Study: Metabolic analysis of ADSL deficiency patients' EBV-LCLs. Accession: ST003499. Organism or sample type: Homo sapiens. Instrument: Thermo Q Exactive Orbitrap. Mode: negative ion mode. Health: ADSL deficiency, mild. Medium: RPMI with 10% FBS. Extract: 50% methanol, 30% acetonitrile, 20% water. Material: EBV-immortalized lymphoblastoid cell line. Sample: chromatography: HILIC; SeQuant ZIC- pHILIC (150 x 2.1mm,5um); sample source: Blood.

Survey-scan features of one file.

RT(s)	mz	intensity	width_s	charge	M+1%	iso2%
910	346.845	1.0e5	179	-	-	-
913	156.943	5.5e5	140	-	-	-
913	136.962	5.4e5	5	-	-	-
913	117.929	5.1e5	6	-	-	-
913	272.884	5.1e5	116	-	-	-
913	80.012	5.0e5	268	-	-	-
913	158.944	4.6e5	176	-	-	-
913	78.919	3.6e5	55	-	-	-
913	80.917	3.5e5	88	-	-	-
913	143.916	2.9e5	58	-	-	-
913	134.895	2.8e5	5	-	-	-
913	140.919	2.7e5	268	-	-	-
913	192.911	2.6e5	56	-	-	-
913	216.929	2.6e5	5	-	-	-
913	180.952	2.4e5	5	-	-	-
913	114.934	2.2e5	9	-	-	-
913	196.903	1.9e5	51	-	-	-
913	146.046	1.9e5	5	-	-	-
913	118.927	1.3e5	5	-	-	-
913	99.926	1.2e5	8	-	-	-
913	173.009	1.1e5	8	-	-	-
913	273.883	1.0e5	106	-	-	-
913	176.936	8.4e4	6	-	-	-
913	96.973	7.5e4	13	-	-	-
913	274.881	5.1e4	13	-	-	-
915	123.946	1.9e5	5	-	-	-
915	240.144	6.3e4	69	-	-	-
915	144.916	4.5e4	12	-	-	-
916	125.900	1.2e5	10	-	-	-
917	96.977	2.4e5	41	-	-	-
919	94.993	4.3e5	22	-	-	-
919	76.970	2.1e5	13	-	-	-
919	170.082	6.7e4	304	-	-	-
921	78.959	2.5e5	11	-	-	-
921	280.874	1.1e5	145	-	-	-
922	338.989	5.5e4	98	-	-	-
925	91.040	3.0e5	24	-	-	-
925	145.098	1.9e5	15	-	-	-
926	94.993	4.0e5	9	-	-	-
926	123.902	3.6e5	19	-	-	-
928	125.900	1.3e5	22	-	-	-
929	111.009	7.3e4	85	-	-	-
929	126.056	5.7e4	254	-	-	-
931	117.019	3.3e5	32	-	-	-
942	76.970	2.1e5	155	-	-	-
943	114.902	5.9e4	80	-	-	-
944	123.902	3.9e5	24	-	-	-
944	173.957	1.4e5	208	-	-	-
945	193.072	8.2e4	261	-	-	-
945	194.869	8.1e4	218	-	-	-
947	94.993	4.9e5	22	-	-	-
947	131.083	2.7e5	15	-	-	-
947	195.086	2.1e5	13	-	-	-
947	125.900	1.5e5	18	-	-	-
948	301.051	4.8e4	13	-	-	-
949	78.959	2.1e5	50	-	-	-
949	235.079	6.4e4	11	-	-	-
952	219.208	5.0e4	32	-	-	-
953	91.040	2.8e5	20	-	-	-
955	96.977	2.1e5	19	-	-	-
955	238.892	1.2e5	15	-	-	-
955	211.098	4.4e4	147	-	-	-
957	94.993	5.1e5	6	-	-	-
961	125.900	1.3e5	20	-	-	-
963	94.993	5.5e5	18	-	-	-
964	101.024	3.8e5	102	-	-	-
964	141.056	7.2e4	227	-	-	-
966	129.056	4.0e5	114	-	-	-
966	91.040	3.0e5	17	-	-	-
968	212.835	4.7e4	48	-	-	-
975	122.994	5.1e4	25	-	-	-
976	219.165	1.0e5	174	-	-	-
976	219.167	9.1e4	103	-	-	-
976	158.925	5.9e4	13	-	-	-
977	318.858	2.4e5	13	-	-	-
977	256.891	6.2e4	109	-	-	-
977	219.143	4.8e4	55	-	-	-
982	125.900	1.3e5	27	-	-	-
983	87.020	6.0e4	279	-	-	-
983	341.869	5.0e4	19	-	-	-
985	214.833	5.0e4	64	-	-	-
986	117.019	3.2e5	48	-	-	-
987	115.004	8.4e4	42	-	-	-
989	94.993	5.9e5	5	-	-	-
990	109.041	5.1e4	119	-	-	-
991	253.145	5.6e4	128	-	-	-
992	125.900	1.6e5	10	-	-	-
994	85.030	2.8e5	11	-	-	-
997	117.019	3.1e5	42	-	-	-
997	123.946	2.1e5	5	-	-	-
997	134.895	4.6e4	17	-	-	-
997	94.978	4.5e4	27	-	-	-
999	91.040	3.1e5	52	-	-	-
999	85.030	2.9e5	10	-	-	-
999	125.900	1.3e5	9	-	-	-
1000	99.009	7.5e4	19	-	-	-
1001	96.960	1.2e5	83	-	-	-
1001	452.810	4.5e4	93	-	-	-
1005	78.919	3.0e5	66	-	-	-
1008	125.900	1.5e5	19	-	-	-
